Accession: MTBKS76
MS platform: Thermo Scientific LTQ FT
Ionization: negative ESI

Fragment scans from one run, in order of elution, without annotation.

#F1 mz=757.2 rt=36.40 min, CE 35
m/z 323.0(34), 485.1(50), 595.0(999), 596.1(285)

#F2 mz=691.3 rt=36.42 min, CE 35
m/z 265.1(58), 409.2(999), 410.3(231), 529.1(29), 589.1(43), 612.9(27), 643.9(20), 645.0(53), 647.3(35), 657.1(75), 658.1(21), 673.3(26)

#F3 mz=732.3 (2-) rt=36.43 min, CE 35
m/z 685.7(56), 686.4(358), 708.4(44), 709.2(999)

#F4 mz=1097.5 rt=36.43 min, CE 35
m/z 415.2(74), 433.2(365), 475.0(91), 500.9(376), 543.2(67), 585.1(135), 645.0(72), 663.1(999), 705.1(67), 742.0(92), 825.3(68), 875.0(78), 888.9(84), 933.3(321), 934.3(70), 935.1(280), 968.6(67), 972.8(73), 976.1(79), 986.5(73), 1001.7(101), 1021.4(94), 1033.1(95), 1049.2(608), 1050.3(877), 1051.3(361), 1052.3(149), 1053.3(194), 1058.0(74), 1060.3(118), 1063.4(83), 1075.2(263), 1076.3(76), 1077.3(125), 1078.4(182), 1079.4(76)

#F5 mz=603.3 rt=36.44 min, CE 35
m/z 241.0(253), 269.2(46), 287.2(999), 288.2(156), 315.1(92), 423.1(825), 424.2(125), 441.1(33), 556.9(39)

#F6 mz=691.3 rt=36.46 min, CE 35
m/z 265.3(53), 409.1(999), 410.2(167), 527.2(22), 529.3(39), 570.8(27), 589.1(45), 613.2(53), 644.0(32), 645.0(60), 645.9(35), 646.9(46), 657.1(172), 658.2(89), 659.1(26), 667.3(24), 668.0(21), 670.9(23), 671.6(24), 672.4(42), 673.5(43)

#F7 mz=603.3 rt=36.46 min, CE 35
m/z 241.0(237), 269.2(21), 285.2(21), 287.1(999), 288.3(154), 315.0(116), 423.2(626), 424.2(155), 441.1(41), 557.0(25)

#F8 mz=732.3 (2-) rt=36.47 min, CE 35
m/z 685.4(55), 686.3(317), 707.7(27), 709.1(999)

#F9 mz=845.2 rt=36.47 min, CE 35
m/z 300.0(48), 301.0(29), 591.1(37), 609.2(36), 723.0(999), 724.0(306), 799.0(25)

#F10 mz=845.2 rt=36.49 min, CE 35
m/z 300.0(47), 300.9(45), 591.0(46), 609.1(32), 723.1(999), 724.2(338)

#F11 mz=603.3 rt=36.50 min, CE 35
m/z 240.9(243), 269.3(27), 285.2(48), 287.2(999), 288.2(196), 315.1(93), 423.2(832), 424.2(177), 441.0(61), 522.1(22), 556.6(27), 559.0(30)

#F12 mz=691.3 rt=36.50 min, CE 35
m/z 265.1(25), 287.1(44), 335.1(21), 409.2(999), 410.2(204), 491.1(24), 526.9(23), 529.0(49), 589.2(69), 590.1(21), 603.9(22), 609.2(47), 611.0(44), 613.2(95), 614.2(41), 629.3(47), 631.1(61), 643.0(45), 644.8(95), 646.0(75), 647.2(76), 648.1(43), 653.1(39), 654.0(21), 657.0(434), 658.1(185), 666.5(54), 667.6(68), 671.1(114), 673.1(46), 674.2(22)

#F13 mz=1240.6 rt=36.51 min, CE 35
m/z 1079.4(73), 1194.3(999)

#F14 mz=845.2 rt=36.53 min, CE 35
m/z 300.0(37), 301.0(41), 591.1(44), 609.1(36), 723.1(999), 724.0(358)

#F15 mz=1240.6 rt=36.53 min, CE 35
m/z 1079.4(44), 1194.4(999)

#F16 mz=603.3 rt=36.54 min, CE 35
m/z 240.9(221), 285.2(29), 287.2(999), 288.2(150), 315.0(90), 423.1(693), 424.2(145), 441.1(29), 559.0(31)

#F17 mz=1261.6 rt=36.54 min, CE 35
m/z 709.0(88), 723.0(104), 741.0(335), 918.4(126), 934.0(164), 935.3(156), 986.2(91), 987.1(139), 1039.3(104), 1042.2(999), 1064.3(102), 1094.6(310), 1095.3(150), 1097.2(250), 1098.4(321), 1099.2(172), 1111.5(86), 1126.4(99), 1131.1(99), 1139.8(106), 1141.2(88), 1172.4(175), 1194.7(184), 1197.3(214), 1213.4(355), 1214.9(561), 1215.8(384), 1217.1(449), 1223.9(188), 1224.8(123), 1225.5(167), 1226.4(101), 1229.8(154), 1239.5(457), 1240.4(126), 1243.8(144)

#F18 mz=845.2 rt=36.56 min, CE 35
m/z 300.0(47), 300.9(32), 591.0(34), 609.1(33), 723.1(999), 724.1(302)

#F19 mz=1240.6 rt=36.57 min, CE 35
m/z 1079.4(23), 1194.3(999)

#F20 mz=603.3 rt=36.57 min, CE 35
m/z 241.0(251), 269.2(36), 287.1(999), 288.2(160), 315.1(79), 423.1(798), 424.1(171), 441.2(30), 558.9(40)

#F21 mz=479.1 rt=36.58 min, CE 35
m/z 291.0(23), 388.1(38), 432.9(999)

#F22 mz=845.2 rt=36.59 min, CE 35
m/z 300.0(39), 301.0(30), 591.0(44), 609.1(36), 723.1(999), 724.2(323)

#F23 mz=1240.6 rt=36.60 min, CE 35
m/z 1194.3(999)

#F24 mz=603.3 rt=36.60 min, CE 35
m/z 241.0(197), 287.1(999), 288.2(162), 315.0(78), 423.1(753), 424.2(143), 441.1(37)

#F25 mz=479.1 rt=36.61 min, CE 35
m/z 433.0(999)

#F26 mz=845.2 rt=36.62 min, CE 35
m/z 299.9(51), 301.0(35), 591.1(40), 609.1(41), 723.0(999), 724.1(329)

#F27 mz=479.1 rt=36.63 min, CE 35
m/z 433.0(999)

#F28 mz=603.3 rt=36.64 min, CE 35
m/z 241.0(236), 287.2(999), 288.3(135), 315.1(84), 423.1(715), 424.2(163)

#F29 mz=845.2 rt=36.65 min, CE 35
m/z 300.0(57), 301.0(30), 591.1(42), 609.2(37), 705.0(21), 723.1(999), 724.0(331)

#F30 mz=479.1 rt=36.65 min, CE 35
m/z 433.1(999)

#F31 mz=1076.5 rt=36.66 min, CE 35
m/z 1030.2(999)

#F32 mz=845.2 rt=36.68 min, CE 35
m/z 300.0(48), 301.0(38), 591.0(39), 609.1(37), 705.0(20), 723.0(999), 724.0(340)

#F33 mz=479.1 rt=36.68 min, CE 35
m/z 433.0(999)

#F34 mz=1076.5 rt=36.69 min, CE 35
m/z 1030.3(999)

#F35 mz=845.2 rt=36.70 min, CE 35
m/z 300.0(49), 301.1(30), 591.1(40), 609.2(34), 705.1(20), 723.1(999), 724.0(301)

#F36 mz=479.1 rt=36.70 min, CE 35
m/z 433.0(999)

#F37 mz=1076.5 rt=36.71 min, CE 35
m/z 1030.3(999)

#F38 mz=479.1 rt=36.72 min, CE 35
m/z 433.0(999)

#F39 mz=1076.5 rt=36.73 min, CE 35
m/z 1030.3(999)

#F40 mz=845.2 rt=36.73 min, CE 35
m/z 300.0(46), 301.1(30), 591.1(36), 609.1(32), 723.1(999), 724.0(311)
